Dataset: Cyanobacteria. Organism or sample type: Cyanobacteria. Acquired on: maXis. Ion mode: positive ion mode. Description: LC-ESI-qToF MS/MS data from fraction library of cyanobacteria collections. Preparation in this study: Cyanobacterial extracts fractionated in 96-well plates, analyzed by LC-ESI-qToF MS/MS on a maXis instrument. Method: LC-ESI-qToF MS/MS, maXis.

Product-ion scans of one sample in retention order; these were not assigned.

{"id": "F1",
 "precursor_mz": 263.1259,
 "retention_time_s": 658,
 "peak_list": [[128.9545,6],[135.0528,5],[137.0842,8],[170.9621,6],[221.9794,7],[242.8732,4],[244.9853,7],[253.0474,5],[261.1308,82],[263.1274,100]]}

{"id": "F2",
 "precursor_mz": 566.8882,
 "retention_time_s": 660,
 "peak_list": [[158.9659,14],[226.9539,100],[228.9553,11],[252.2701,7],[256.2637,7],[258.8018,6],[291.0602,8],[294.9415,16],[315.1987,8],[336.3541,7],[362.9309,51],[364.9036,7],[388.8488,7],[430.9137,38],[496.3936,7],[523.0151,8],[545.3660,7],[564.3275,8]]}

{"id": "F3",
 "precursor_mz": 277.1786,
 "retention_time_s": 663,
 "peak_list": [[106.9502,7],[169.9884,5],[185.9826,5],[197.0766,5],[212.0330,6],[214.0258,7],[219.1311,7],[235.1436,6],[236.0587,5],[243.1706,5],[254.0660,9],[255.0683,6],[256.0705,12],[259.9979,7],[275.1327,5],[275.1619,9],[277.1800,100]]}

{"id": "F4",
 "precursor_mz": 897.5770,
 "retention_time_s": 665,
 "peak_list": [[205.1022,8],[226.9532,22],[336.9302,9],[350.2694,17],[354.9756,8],[380.1720,20],[381.1752,11],[402.2504,8],[421.2838,8],[430.9152,12],[486.9919,8],[529.2727,8],[548.3164,100],[549.3223,21],[894.5835,8],[895.5909,9],[895.6365,8],[897.5793,47]]}

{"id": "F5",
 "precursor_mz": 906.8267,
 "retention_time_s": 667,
 "peak_list": [[158.9671,9],[226.9514,100],[242.9253,13],[362.9233,22],[430.9174,26],[498.8997,23],[522.7387,11],[547.2047,9],[566.8892,35],[600.8750,10],[634.8775,46],[662.3075,13],[702.8561,19],[728.7928,10],[770.8496,23],[838.8453,20],[903.5734,15],[904.5558,26]]}

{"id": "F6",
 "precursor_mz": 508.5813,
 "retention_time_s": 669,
 "peak_list": [[185.0414,6],[226.9508,16],[256.3034,8],[267.2713,6],[305.2592,6],[332.2813,7],[334.3234,6],[352.2214,6],[371.1715,16],[375.2598,6],[375.3138,7],[398.4557,8],[441.2870,8],[469.3362,8],[485.3116,7],[505.3202,7],[506.5315,6],[508.5798,100]]}

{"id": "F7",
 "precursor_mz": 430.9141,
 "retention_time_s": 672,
 "peak_list": [[154.0445,8],[156.9881,5],[158.9630,25],[226.9523,100],[227.9571,12],[228.9590,8],[252.8729,5],[269.8699,7],[294.9305,6],[313.1429,7],[320.8553,4],[362.9406,9],[391.2523,6],[429.1544,7],[429.2674,7],[429.3099,5],[429.3724,5]]}

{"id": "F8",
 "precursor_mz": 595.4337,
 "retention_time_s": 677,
 "peak_list": [[201.0850,6],[226.9538,13],[254.2836,6],[284.2696,8],[317.2042,10],[339.1898,23],[340.1941,6],[340.3411,6],[341.1909,7],[441.2093,8],[463.3636,6],[497.2776,100],[498.2816,36],[499.2786,10],[526.4169,7],[553.3358,22],[554.3461,12],[555.3474,10]]}

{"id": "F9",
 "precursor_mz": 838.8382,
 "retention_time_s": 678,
 "peak_list": [[158.9637,11],[226.9518,100],[228.9572,17],[294.9444,10],[362.9256,15],[389.2551,9],[430.9138,28],[446.9115,9],[453.3893,11],[503.0426,10],[566.8853,38],[622.1271,10],[634.8646,18],[702.8578,13],[770.8389,14],[773.5245,10],[775.5297,10],[796.9933,10]]}

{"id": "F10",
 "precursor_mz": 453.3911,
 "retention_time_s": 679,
 "peak_list": [[109.1014,6],[146.1166,7],[150.9338,5],[162.9777,5],[168.1843,5],[184.8848,5],[205.0827,5],[216.9354,6],[226.9479,5],[256.9671,7],[278.8014,5],[311.1823,6],[352.8086,5],[382.4114,5],[411.0168,6],[450.3705,5],[451.2994,4],[453.3910,100]]}

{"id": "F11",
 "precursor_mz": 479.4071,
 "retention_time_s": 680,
 "peak_list": [[138.0933,9],[158.9678,9],[226.9541,12],[232.1346,10],[245.0331,11],[256.2722,18],[307.2626,8],[323.3739,9],[439.3014,9],[440.9591,8],[441.2961,7],[464.5208,10],[476.4787,10],[477.2915,8],[477.4876,5],[479.4106,100]]}

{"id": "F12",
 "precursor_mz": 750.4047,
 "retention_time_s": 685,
 "peak_list": [[226.9502,19],[227.9638,14],[340.9654,10],[362.9241,16],[430.9032,11],[446.9037,11],[447.9056,14],[480.3835,10],[563.4169,11],[695.3550,22],[709.2645,19],[709.3849,100],[710.3825,56],[711.3760,44],[712.3936,23],[713.3909,13],[746.8427,16],[747.8528,21]]}

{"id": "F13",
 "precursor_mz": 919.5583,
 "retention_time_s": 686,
 "peak_list": [[226.9508,8],[477.2621,6],[491.2452,7],[505.2621,6],[506.2690,12],[519.2732,8],[535.2593,7],[536.2382,14],[549.2484,7],[563.2670,12],[564.2722,6],[578.2892,12],[579.2902,10],[591.2532,5],[604.2599,7],[622.2726,6],[651.2822,5],[919.5573,100]]}

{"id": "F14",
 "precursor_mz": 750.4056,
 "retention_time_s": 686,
 "peak_list": [[106.9578,10],[190.9927,9],[226.9497,22],[290.8689,9],[329.2581,9],[362.9373,17],[440.2971,12],[503.3468,9],[514.8610,9],[582.8740,9],[627.5208,9],[693.3514,19],[694.3583,20],[709.3779,100],[710.3831,47],[711.3778,76],[712.3829,41],[747.8545,10]]}

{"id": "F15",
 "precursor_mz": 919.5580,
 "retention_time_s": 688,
 "peak_list": [[226.9517,6],[477.2648,4],[491.2452,4],[506.2654,6],[507.2743,4],[518.2285,7],[519.2718,4],[535.2438,3],[535.2665,5],[536.2466,5],[563.2686,6],[578.2887,13],[579.2935,5],[591.2593,4],[604.2679,4],[622.2809,6],[651.2825,3],[919.5603,100]]}

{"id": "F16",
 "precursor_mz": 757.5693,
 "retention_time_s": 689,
 "peak_list": [[116.0672,9],[133.9840,10],[216.9166,9],[226.9551,21],[252.8766,13],[276.1186,14],[296.2022,9],[298.9085,10],[303.1724,12],[452.2846,9],[500.3387,9],[501.3282,100],[502.3388,29],[546.3744,21],[547.3794,14],[712.3815,21],[713.3831,18],[757.5710,39]]}

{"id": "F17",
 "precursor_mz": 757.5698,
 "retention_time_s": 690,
 "peak_list": [[158.9611,7],[224.1311,7],[226.9508,29],[245.1219,8],[362.9319,11],[386.2698,9],[404.2736,14],[430.9135,8],[501.3277,100],[502.3331,22],[503.3549,12],[546.3743,26],[692.8871,7],[711.3983,7],[712.3802,33],[713.3925,16],[755.6678,7],[757.5668,46]]}

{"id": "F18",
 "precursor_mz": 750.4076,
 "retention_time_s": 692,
 "peak_list": [[226.9493,2],[387.2115,1],[430.9168,3],[447.8984,1],[654.3229,1],[693.3422,3],[694.3465,2],[695.3475,2],[709.3790,100],[710.3831,46],[711.3789,49],[712.3807,20],[713.3853,5],[713.6180,1],[714.3762,1],[746.8454,1],[747.8240,2],[750.4059,3]]}

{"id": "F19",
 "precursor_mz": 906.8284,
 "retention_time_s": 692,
 "peak_list": [[158.9630,29],[226.9502,100],[294.9375,11],[354.0975,10],[362.9232,25],[430.9087,17],[460.2150,15],[474.8998,14],[531.8840,11],[566.8691,19],[575.2630,13],[634.8737,16],[681.4399,10],[702.8665,18],[770.8445,17],[838.8346,15],[903.5563,10],[904.5561,16]]}

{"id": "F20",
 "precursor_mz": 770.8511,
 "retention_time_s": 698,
 "peak_list": [[147.1207,10],[158.9659,21],[222.9855,8],[226.9515,100],[227.9555,10],[345.1580,17],[360.9490,12],[362.9292,22],[401.2239,14],[417.0148,21],[430.9177,31],[430.9845,11],[431.9199,9],[473.0749,31],[474.0730,9],[498.9038,48],[566.8878,16],[605.1721,9]]}

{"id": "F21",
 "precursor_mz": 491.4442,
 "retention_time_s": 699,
 "peak_list": [[213.9080,21],[216.9239,21],[242.2866,21],[270.3158,35],[287.0523,27],[320.8575,20],[391.3313,20],[427.1203,23],[448.1833,22],[453.3428,22],[478.1591,29],[488.4062,20],[488.8298,28],[489.3039,75],[489.3338,22],[489.3976,20],[489.4724,22],[491.4433,100]]}

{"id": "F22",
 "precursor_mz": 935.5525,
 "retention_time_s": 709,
 "peak_list": [[158.9630,11],[226.9512,43],[362.9229,12],[476.2543,8],[498.8942,8],[503.2433,100],[504.2470,36],[505.2467,10],[521.2498,9],[607.2549,22],[608.2495,8],[634.8793,18],[693.2908,42],[694.2974,18],[702.8557,7],[770.8388,8],[832.5513,10],[935.5508,94]]}

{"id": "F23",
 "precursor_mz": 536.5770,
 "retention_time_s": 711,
 "peak_list": [[158.9750,6],[236.9988,7],[257.2664,5],[284.2931,17],[285.2942,11],[308.8056,5],[426.1139,7],[453.7802,5],[492.5428,6],[494.5491,6],[504.3167,6],[516.5248,5],[522.3265,5],[534.3260,6],[534.3858,6],[534.4764,6],[534.5556,14],[536.5767,100]]}

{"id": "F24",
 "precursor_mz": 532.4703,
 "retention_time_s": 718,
 "peak_list": [[158.9643,4],[226.9517,26],[284.2941,4],[319.3171,3],[322.1473,6],[362.9301,4],[377.9254,4],[430.9067,4],[455.9208,4],[489.3062,4],[489.4823,3],[500.2322,6],[529.3626,4],[529.4195,6],[529.5518,9],[530.3663,5],[530.5283,39],[532.4707,100]]}

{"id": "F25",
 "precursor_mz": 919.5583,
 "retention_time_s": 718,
 "peak_list": [[226.9524,26],[294.9400,8],[420.8867,10],[430.9178,8],[438.4944,8],[465.2282,8],[477.2683,12],[498.9154,9],[518.2355,8],[520.2303,8],[536.2504,8],[832.5573,17],[833.5604,8],[841.5397,11],[901.5370,13],[902.5494,8],[903.5615,12],[919.5667,100]]}

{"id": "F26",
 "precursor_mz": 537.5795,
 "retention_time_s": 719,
 "peak_list": [[158.9652,11],[226.9510,11],[254.2878,20],[258.2034,12],[268.2944,13],[282.3152,12],[284.2993,31],[284.8390,12],[285.3129,15],[308.2261,11],[326.3333,11],[398.9252,15],[479.3981,11],[492.5430,18],[493.5693,14],[534.3320,15],[534.5805,15],[537.5823,100]]}

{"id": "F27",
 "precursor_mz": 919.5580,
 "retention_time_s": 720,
 "peak_list": [[158.9670,6],[226.9528,15],[430.9179,6],[503.2511,6],[549.2415,4],[559.2300,4],[591.2575,5],[592.2646,4],[677.2969,4],[832.5530,11],[833.5463,4],[834.5579,4],[875.5712,6],[901.5482,8],[902.5606,4],[903.5518,5],[917.5957,4],[919.5614,100]]}

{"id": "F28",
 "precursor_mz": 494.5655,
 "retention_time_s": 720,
 "peak_list": [[158.9647,5],[226.9528,31],[242.2835,3],[264.2634,3],[265.2689,3],[270.3131,2],[271.3245,3],[333.0399,2],[362.9254,4],[376.9696,3],[378.3117,3],[396.2060,3],[416.0429,3],[436.4890,3],[451.9170,2],[453.7933,7],[458.3796,2],[494.5656,100]]}

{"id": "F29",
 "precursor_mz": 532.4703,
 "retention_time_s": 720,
 "peak_list": [[97.1214,9],[158.9701,6],[226.9531,57],[236.2397,6],[268.2580,7],[283.2820,8],[284.2898,12],[305.1374,7],[309.8210,7],[362.9414,7],[430.9265,10],[483.2616,6],[490.9929,6],[496.3216,9],[529.4321,7],[529.8822,6],[530.5270,38],[532.4700,100]]}

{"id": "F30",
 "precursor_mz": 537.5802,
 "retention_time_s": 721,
 "peak_list": [[129.9851,14],[132.9931,16],[226.9573,19],[236.2367,13],[256.2640,17],[283.3088,16],[284.2968,49],[285.2955,13],[371.1647,14],[453.7956,15],[457.4213,13],[467.3762,15],[475.3226,13],[494.5717,14],[521.3448,15],[534.5729,17],[534.8557,17],[537.5790,100]]}

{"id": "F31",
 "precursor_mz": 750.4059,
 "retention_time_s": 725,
 "peak_list": [[132.9905,12],[226.9557,27],[362.9246,18],[395.9120,9],[556.4957,9],[593.3038,11],[685.4340,78],[685.4955,11],[686.4385,45],[693.3548,12],[694.3474,13],[709.3777,100],[710.3840,72],[711.3790,57],[712.3878,16],[746.8488,10],[747.8537,9],[748.8579,14]]}

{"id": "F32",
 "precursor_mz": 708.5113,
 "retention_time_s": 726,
 "peak_list": [[226.9543,14],[383.1426,18],[383.9719,9],[439.2019,38],[440.2065,9],[495.2652,100],[496.2682,45],[497.2650,12],[551.3259,57],[552.3275,15],[607.3901,35],[607.4346,10],[608.3946,12],[663.4512,57],[664.4595,64],[665.4598,11],[706.4703,11],[708.5096,93]]}

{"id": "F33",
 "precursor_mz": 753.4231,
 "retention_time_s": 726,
 "peak_list": [[226.9512,12],[388.8467,9],[447.8922,9],[494.3709,9],[634.8904,9],[639.8701,11],[685.4338,100],[686.4397,93],[687.4332,27],[693.3406,11],[709.3815,51],[710.3799,59],[711.3737,58],[712.3797,35],[714.3903,12],[751.4786,10],[751.5143,16],[753.4265,11]]}

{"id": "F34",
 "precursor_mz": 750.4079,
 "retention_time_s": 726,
 "peak_list": [[158.9731,14],[226.9547,23],[265.9834,10],[398.9550,12],[430.9207,12],[440.3007,9],[542.9163,9],[663.4542,10],[673.8244,11],[685.4369,100],[686.4376,50],[687.4269,9],[693.3505,16],[709.3801,98],[710.3842,48],[711.3763,39],[712.3848,26],[747.9438,9]]}

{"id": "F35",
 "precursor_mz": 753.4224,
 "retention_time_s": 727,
 "peak_list": [[226.9550,8],[362.9349,8],[430.9140,8],[447.9108,5],[498.9063,6],[501.3331,5],[566.8775,6],[685.4324,100],[686.4381,42],[687.4416,5],[709.3782,37],[710.3774,20],[711.3757,24],[712.3791,26],[713.4183,5],[749.5057,5],[751.4764,6],[753.4202,11]]}

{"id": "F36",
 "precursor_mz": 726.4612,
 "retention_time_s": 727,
 "peak_list": [[685.4348,100],[686.4377,52],[687.4407,11],[688.4405,1]]}

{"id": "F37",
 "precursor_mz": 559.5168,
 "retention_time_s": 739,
 "peak_list": [[158.9594,7],[164.9210,6],[226.9498,6],[236.1559,7],[338.1521,9],[352.8959,6],[354.8878,6],[420.8874,6],[521.7695,7],[522.4516,6],[526.4352,7],[556.4676,13],[557.4647,19],[559.5162,100]]}

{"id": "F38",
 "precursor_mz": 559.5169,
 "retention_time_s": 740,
 "peak_list": [[149.1218,5],[158.9670,6],[226.9542,17],[282.0031,6],[291.2897,6],[338.1691,6],[368.2668,7],[377.2121,5],[394.2108,5],[410.9908,6],[523.4451,5],[554.7224,8],[556.4753,11],[556.5427,9],[556.8526,5],[557.3647,12],[557.4655,9],[559.5203,100]]}

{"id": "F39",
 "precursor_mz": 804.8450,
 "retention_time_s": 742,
 "peak_list": [[143.1067,7],[146.1179,100],[158.9652,7],[226.9503,48],[242.9259,11],[362.9227,23],[363.9387,9],[378.9013,8],[382.4117,7],[430.9121,18],[461.8554,7],[498.9001,20],[499.8935,7],[507.2405,7],[634.8722,13],[634.9527,8],[691.1249,9],[734.4158,7]]}

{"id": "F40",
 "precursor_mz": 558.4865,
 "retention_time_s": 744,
 "peak_list": [[155.1118,1],[158.9653,2],[209.0840,1],[226.9528,2],[282.3487,1],[338.1671,1],[352.8963,2],[517.2548,1],[517.3499,2],[526.1696,1],[526.3295,1],[546.0075,1],[553.5115,1],[555.5027,1],[556.4731,4],[556.5460,1],[556.6345,1],[558.4881,100]]}

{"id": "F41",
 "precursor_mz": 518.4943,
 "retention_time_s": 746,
 "peak_list": [[90.9781,22],[108.9532,23],[201.0768,27],[216.9166,20],[226.9551,51],[270.3251,23],[278.1822,22],[284.7636,22],[313.9922,23],[381.3049,27],[447.9006,20],[475.4815,20],[476.7713,22],[481.3454,33],[502.3551,28],[515.3520,37],[516.3450,45],[516.5082,100]]}

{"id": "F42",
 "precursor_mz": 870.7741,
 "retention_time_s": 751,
 "peak_list": [[158.9650,15],[159.9624,12],[160.9836,10],[226.9508,100],[243.9459,10],[323.9240,10],[362.9296,26],[379.9214,10],[430.9075,31],[431.9138,9],[498.9032,10],[505.1658,10],[556.8624,12],[566.8896,17],[668.8489,9],[770.8098,11],[849.0563,10],[868.5779,10]]}
